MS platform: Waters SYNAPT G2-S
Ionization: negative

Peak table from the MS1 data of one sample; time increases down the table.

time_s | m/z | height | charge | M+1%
251 | 156.902 | 1.6e2 | - | -
251 | 382.233 | 1.6e2 | - | -
251 | 378.144 | 1.5e2 | - | -
254 | 724.451 | 3.1e2 | - | -
254 | 942.557 | 3.0e2 | - | -
254 | 197.966 | 2.8e2 | - | -
254 | 293.137 | 2.6e2 | - | -
254 | 315.186 | 2.0e2 | - | -
254 | 171.109 | 1.7e2 | - | -
254 | 301.067 | 1.7e2 | - | -
254 | 181.015 | 1.6e2 | - | -
254 | 136.993 | 1.6e2 | - | -
257 | 499.336 | 3.1e2 | - | -
257 | 463.285 | 3.0e2 | - | -
257 | 397.316 | 2.9e2 | - | -
257 | 281.172 | 2.7e2 | - | -
257 | 251.095 | 2.6e2 | - | -
257 | 327.255 | 2.2e2 | - | -
257 | 255.160 | 2.2e2 | - | -
257 | 193.093 | 2.1e2 | - | -
257 | 405.174 | 2.1e2 | - | -
257 | 409.294 | 2.1e2 | - | -
257 | 285.167 | 2.0e2 | - | -
257 | 280.962 | 1.8e2 | - | -
257 | 211.137 | 1.2e2 | - | -
260 | 222.090 | 2.2e2 | - | -
260 | 338.199 | 2.2e2 | - | -
260 | 186.119 | 2.2e2 | - | -
260 | 287.183 | 2.1e2 | - | -
260 | 279.123 | 2.0e2 | - | -
260 | 249.032 | 2.0e2 | - | -
260 | 185.087 | 2.0e2 | - | -
260 | 220.149 | 1.9e2 | - | -
260 | 251.019 | 1.7e2 | - | -
260 | 179.008 | 1.7e2 | - | -
260 | 350.115 | 1.7e2 | - | -
260 | 339.244 | 1.7e2 | - | -
260 | 159.073 | 1.6e2 | - | -
260 | 307.258 | 1.6e2 | - | -
260 | 529.274 | 1.2e2 | - | -
